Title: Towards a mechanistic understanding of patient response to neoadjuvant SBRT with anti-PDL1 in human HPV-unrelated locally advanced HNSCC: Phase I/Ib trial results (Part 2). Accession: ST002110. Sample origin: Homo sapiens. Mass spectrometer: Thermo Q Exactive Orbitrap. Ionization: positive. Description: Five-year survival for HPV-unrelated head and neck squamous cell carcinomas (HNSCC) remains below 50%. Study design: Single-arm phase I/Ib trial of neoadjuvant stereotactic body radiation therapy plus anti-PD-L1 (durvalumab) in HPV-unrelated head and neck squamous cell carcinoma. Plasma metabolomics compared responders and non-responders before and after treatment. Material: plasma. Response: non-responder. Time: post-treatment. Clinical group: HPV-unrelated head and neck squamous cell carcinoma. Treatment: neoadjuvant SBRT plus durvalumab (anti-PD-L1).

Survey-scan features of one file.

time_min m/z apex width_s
0.78 169.006 1.2e5 6
0.78 97.991 9.3e4 9
0.78 844.752 7.3e4 5
0.78 142.948 6.1e4 2
0.78 183.020 5.9e4 5
0.78 75.044 5.6e4 7
0.78 872.747 5.3e4 2
0.78 249.018 5.2e4 6
0.78 215.983 5.2e4 6
0.78 295.024 4.7e4 8
0.78 85.763 3.4e4 2
0.78 164.067 3.1e4 4
0.78 73.065 2.6e4 4
0.78 172.956 1.6e5 6
0.78 111.007 1.4e5 3
0.78 451.006 1.1e5 3
0.78 218.978 9.2e4 6
0.78 862.723 7.9e4 7
0.78 354.285 4.3e4 6
0.79 256.042 4.0e5 4
0.79 150.058 3.9e5 2
0.79 90.526 3.3e5 10
0.79 165.055 1.7e5 2
0.79 763.829 1.5e5 1
0.79 863.721 1.4e5 3
0.79 99.092 1.2e5 5
0.79 252.972 1.2e5 4
0.79 177.952 1.2e5 6
0.79 133.032 1.1e5 2
0.79 157.021 7.5e4 4
0.79 643.034 6.2e4 2
0.79 895.690 5.8e4 4
0.79 112.519 5.2e4 5
0.79 141.989 5.0e4 7
0.79 70.013 4.8e4 3
0.79 760.676 4.6e4 2
0.79 109.022 4.2e4 6
0.79 217.979 3.8e4 3
0.79 199.180 3.6e4 5
0.79 199.169 3.4e4 3
0.79 189.039 2.8e4 2
0.79 108.023 1.1e5 6
0.79 166.026 9.9e4 4
0.79 129.102 8.3e4 7
0.79 313.034 7.6e4 5
0.79 183.010 7.3e4 6
0.79 213.983 5.1e4 6
0.79 113.107 4.6e4 2
0.79 89.079 4.2e4 4
0.79 181.049 4.1e4 4
0.79 701.845 3.7e4 3
0.79 142.985 2.5e4 3
0.80 125.986 1.1e5 7
0.81 112.021 1.9e5 7
0.81 107.019 7.8e4 8
0.81 135.003 7.6e4 3
0.81 131.985 6.6e4 6
0.81 87.055 5.6e4 47
0.81 719.856 5.6e4 5
0.81 96.515 5.3e4 6
0.81 162.034 5.0e4 4
0.81 860.720 4.5e4 6
0.81 155.003 4.4e4 5
0.81 190.979 4.4e4 6
0.81 111.092 4.1e4 3
0.81 431.030 4.0e4 2
0.81 172.152 3.1e4 3
0.81 218.023 2.8e4 4
0.81 117.102 3.0e5 5
0.81 106.086 1.1e5 4
0.81 689.845 1.1e5 10
0.81 272.007 1.1e5 7
0.81 112.520 6.1e4 9
0.81 72.044 5.6e4 10
0.81 90.091 5.3e4 6
0.81 431.001 3.6e4 4
0.82 282.930 3.5e4 4
0.82 103.086 3.2e4 4
0.82 211.008 3.1e4 3
0.83 243.986 1.4e5 5
0.83 227.010 9.5e4 3
0.83 145.097 6.5e4 4
0.83 171.006 5.3e4 7
0.83 315.079 5.0e4 3
0.83 183.029 4.9e4 4
0.83 140.082 4.6e4 20
0.83 196.017 4.2e4 4
0.83 119.081 4.1e4 7
0.83 328.014 4.0e4 4
0.83 170.010 3.7e4 3
0.83 346.930 2.7e4 3
0.83 134.039 1.7e5 6
0.83 463.960 1.6e5 8
0.83 473.949 1.6e5 8
0.83 131.533 1.5e5 6
0.83 462.962 1.3e5 8
0.83 450.959 1.1e5 8
0.83 210.009 9.1e4 6
0.83 180.034 9.0e4 4
0.83 89.071 8.0e4 7
0.83 226.012 7.7e4 4
0.83 329.006 7.7e4 11
0.83 464.955 7.3e4 9
0.83 205.086 7.0e4 13
0.83 181.033 6.8e4 4
0.83 387.957 6.7e4 4
0.83 264.964 6.5e4 5
0.83 277.972 6.1e4 6
0.83 342.030 5.7e4 9
0.83 176.983 5.3e4 6
0.83 124.956 4.4e4 8
0.83 143.997 4.0e4 4
0.83 165.983 4.0e4 4
0.83 171.034 3.9e4 3
0.83 187.126 3.8e4 2
0.83 150.996 3.4e4 6
0.83 730.843 3.2e4 4
0.84 175.955 3.5e5 7
0.84 140.996 2.3e5 7
0.84 116.107 2.0e5 6
0.84 281.922 1.7e5 4
0.84 335.977 1.6e5 6
0.84 113.071 1.5e5 18
0.84 181.014 1.5e5 7
0.84 127.979 1.3e5 7
0.84 142.991 1.1e5 7
0.84 301.003 1.0e5 9
0.84 130.978 1.0e5 6
0.84 322.948 9.1e4 7
0.84 388.955 9.0e4 8
0.84 495.930 8.3e4 6
0.84 237.955 8.3e4 4
0.84 276.986 7.1e4 6
0.84 169.977 6.8e4 3
0.84 307.024 6.5e4 6
0.84 236.956 6.3e4 6
0.84 176.952 6.3e4 5
0.84 359.008 6.2e4 6
0.84 145.990 6.0e4 5
0.84 371.019 5.8e4 5
0.84 475.946 5.7e4 7
0.84 349.017 5.6e4 33
0.84 132.531 5.5e4 6
0.84 347.928 5.5e4 7
0.84 130.988 5.4e4 6
0.84 283.919 5.2e4 5
0.84 299.932 5.0e4 3
0.84 167.017 4.9e4 4
0.84 261.009 4.8e4 7
0.84 233.982 4.3e4 4
0.84 317.939 4.0e4 3
0.84 188.978 4.0e4 2
0.84 152.003 3.8e4 3
0.84 127.087 3.5e4 3
0.84 186.993 3.1e4 2
0.84 645.818 3.0e4 1
0.84 322.964 2.9e4 2
0.84 181.122 2.8e4 2
0.84 155.994 2.8e4 2
0.85 172.977 2.5e5 3
0.85 159.013 8.4e4 4
0.85 106.520 6.5e4 5
0.85 321.998 5.5e4 4
0.85 148.988 5.0e4 7
0.85 224.040 3.6e4 2
0.85 142.086 3.0e4 3
0.86 123.055 1.8e5 8
0.86 510.861 1.6e5 7
0.86 423.007 1.4e5 10
0.86 134.117 1.3e5 4
0.86 460.961 7.2e4 6
0.86 526.954 6.3e4 7
0.86 702.888 5.7e4 6
0.86 325.006 5.7e4 3
0.86 256.030 5.0e4 6
0.86 146.118 4.0e4 2
0.86 132.048 4.0e4 6
0.86 92.071 3.5e4 1
0.87 459.954 8.6e4 6
0.87 207.050 4.0e4 2
0.87 145.513 2.9e4 3
0.87 763.827 2.8e5 2
0.87 212.008 1.9e5 3
0.87 133.032 1.5e5 2
0.87 229.155 1.3e5 3
0.87 125.023 1.3e5 2
0.87 629.999 7.8e4 3
0.87 651.979 6.1e4 4
0.87 445.975 5.6e4 3
0.87 189.039 5.3e4 3
0.87 104.053 4.0e4 1
0.87 199.169 3.5e4 5
0.87 85.028 2.8e4 4
0.88 402.087 4.5e5 2
0.88 230.990 4.3e5 3
0.88 293.097 3.8e5 5
0.88 393.982 3.4e5 4
0.88 634.005 3.1e5 2
0.88 123.044 2.5e5 2
0.88 68.997 2.4e5 2
0.88 633.007 2.2e5 2
0.88 328.983 2.2e5 7
0.88 615.034 2.1e5 3
0.88 631.006 1.8e5 2
0.88 433.978 1.8e5 3
0.88 211.058 1.8e5 2
0.88 469.999 1.8e5 3
0.88 621.005 1.6e5 2
0.88 305.967 1.6e5 7
0.88 143.034 1.6e5 2
0.88 192.068 1.4e5 1
0.88 171.029 1.4e5 2
0.88 87.007 1.4e5 3
0.88 451.988 1.3e5 2
0.88 308.021 1.2e5 2
0.88 152.034 1.2e5 3
0.88 655.988 1.2e5 3
0.88 180.029 1.1e5 2
0.88 427.981 1.0e5 4
0.88 654.989 1.0e5 3
0.88 415.964 1.0e5 6
0.88 535.949 9.8e4 2
0.88 446.004 8.9e4 4
0.88 374.108 8.6e4 2
0.88 538.956 7.9e4 5
0.88 220.994 7.7e4 3
0.88 119.049 7.5e4 3
0.88 539.955 7.5e4 6
0.88 338.985 6.7e4 5
0.88 446.974 6.7e4 3
0.88 599.057 6.2e4 3
0.88 199.042 6.1e4 6
0.88 188.055 5.6e4 2
0.88 160.133 5.2e4 18
0.88 647.026 4.9e4 2
0.88 354.011 4.7e4 13
0.88 369.351 4.6e4 10
0.88 518.892 4.1e4 4
0.88 235.092 4.1e4 6
0.88 153.127 4.0e4 50
0.88 285.984 3.6e4 5
0.88 645.818 3.5e4 2
0.88 426.982 1.1e5 3
0.88 235.071 1.0e5 8
0.88 322.076 7.4e4 2
0.88 96.044 7.3e4 5
0.88 350.015 7.3e4 5
0.88 806.802 5.1e4 3
0.88 672.830 4.2e4 6
0.88 173.081 3.7e4 3
0.89 319.014 8.8e4 3
0.89 201.955 6.6e4 15
0.89 324.128 5.0e4 4
0.89 785.901 3.6e4 3
0.89 133.101 3.6e4 3
0.90 291.975 3.1e5 13
0.90 490.975 3.2e4 6
0.90 331.007 3.1e5 11
0.90 281.008 6.8e4 17
0.90 196.993 6.5e4 10
0.90 235.003 6.5e4 12
0.90 294.959 6.0e4 9
0.90 293.973 5.1e4 13
0.90 295.974 4.2e4 4
0.90 860.721 3.8e4 4
0.90 304.998 3.4e4 4
0.90 181.033 3.1e4 3
0.91 307.991 3.5e4 3
0.91 180.034 3.4e4 3
0.91 163.075 3.3e4 15
0.91 245.980 4.3e4 8
0.91 199.180 3.3e4 4
0.91 190.987 3.0e4 7
0.92 332.004 2.8e5 11
0.92 262.997 1.7e5 17
0.92 240.987 1.4e5 10
0.92 238.988 7.0e4 9
0.92 619.975 6.1e4 10
0.92 169.097 6.0e4 4
0.92 314.982 5.2e4 6
0.92 288.983 5.1e4 11
0.92 167.017 5.0e4 6
0.92 264.964 5.0e4 12
0.92 335.986 4.9e4 2
0.92 169.013 3.6e4 5
0.92 304.024 3.4e4 3
0.92 196.008 1.7e5 8
0.92 332.977 1.5e5 14
0.92 219.966 1.4e5 16
0.92 333.001 1.2e5 11
0.92 115.087 1.0e5 18
0.92 310.003 7.9e4 6
0.92 144.997 7.3e4 6
0.92 210.009 5.3e4 4
0.92 172.992 5.2e4 7
0.92 342.015 4.7e4 15
0.92 864.722 4.6e4 3
0.92 669.702 4.5e4 12
0.92 128.071 4.4e4 27
0.92 309.961 3.9e4 2
0.92 895.691 3.8e4 2
0.92 282.930 3.8e4 7
0.92 106.520 3.8e4 4
0.92 244.987 3.6e4 6
0.92 240.008 3.2e4 6
0.92 170.010 3.2e4 6
0.92 317.939 2.5e4 3
0.93 291.951 3.3e5 13
0.93 862.723 6.1e4 4
0.93 172.152 3.6e4 47
0.93 256.030 3.5e4 2
0.93 714.700 3.2e4 2
0.94 172.977 3.0e5 14
0.94 328.014 6.5e4 6
0.94 130.982 6.1e4 13
0.94 166.018 6.4e4 12
0.94 299.933 3.8e4 10
0.96 130.123 3.3e4 2
0.98 238.091 1.6e5 15
0.98 112.520 8.9e4 4
0.98 201.024 5.0e4 14
0.98 96.515 3.5e4 2
0.98 181.993 9.6e4 15
0.98 155.994 5.6e4 36
0.98 159.113 3.7e4 22
0.98 158.977 3.2e4 9
0.98 198.041 3.2e4 8
0.98 371.020 2.6e4 8
0.99 146.081 3.5e4 14
0.99 298.949 3.1e4 3
0.99 281.922 1.8e5 13
0.99 322.949 1.1e5 10
0.99 236.957 7.2e4 22
0.99 153.002 5.6e4 12
0.99 232.953 5.0e4 10
0.99 154.997 4.3e4 11
0.99 408.041 3.1e4 8
0.99 208.191 3.0e4 2
0.99 154.936 2.8e4 19
0.99 304.024 2.5e4 2
1.00 196.045 3.7e5 13
1.00 224.039 2.2e5 14
1.00 214.003 9.8e4 12
1.00 237.954 9.8e4 25
1.00 152.939 8.5e4 28
1.00 152.003 6.6e4 13
1.00 79.018 6.0e4 13
1.00 283.919 5.5e4 9
1.00 142.967 3.3e4 26
1.00 152.071 3.1e4 7
1.00 193.989 2.9e4 4
1.00 222.044 2.7e4 5
1.01 118.967 7.2e4 40
1.01 194.049 3.9e4 12
1.01 190.050 3.5e4 2
1.01 269.088 3.4e4 1
1.01 199.999 3.0e4 2
1.01 127.112 2.5e4 2
1.01 129.055 3.3e4 14
1.02 114.971 2.7e4 1
1.02 331.915 2.7e4 3
1.02 83.085 3.6e4 25
1.02 158.081 3.3e4 40
1.02 95.044 3.1e4 2
1.02 185.153 2.5e4 2
1.03 162.058 4.9e4 10
1.03 100.957 4.5e4 30
1.03 101.096 2.9e4 4
1.03 116.524 2.7e4 2
1.03 132.531 1.0e5 6
1.03 112.519 7.2e4 4
1.04 122.547 5.9e4 13
1.04 135.970 4.4e4 47
1.04 92.071 4.1e4 22
1.04 155.070 2.9e4 6
1.04 118.978 2.8e4 8
1.05 144.043 3.1e4 9
1.05 149.988 2.5e4 9
1.05 125.060 2.3e4 9
1.05 143.118 1.1e5 23
1.05 194.117 6.4e4 7
1.05 142.123 4.9e4 14
1.05 101.012 4.5e4 6
1.05 195.048 4.3e4 11
1.05 238.952 3.9e4 19
1.05 94.065 2.7e4 15
1.05 120.026 2.7e4 3
1.05 85.028 2.6e4 8
1.05 161.128 2.5e4 4
1.06 97.514 6.2e4 31
1.07 369.351 2.7e4 6
1.07 96.515 2.6e4 9
1.08 99.014 6.1e4 16
1.08 154.050 4.2e4 9
1.08 160.097 3.3e4 18
1.08 99.080 3.2e4 23
1.08 153.066 1.9e5 10
1.08 100.967 1.2e5 37
1.08 218.978 1.2e5 21
1.08 224.128 7.5e4 10
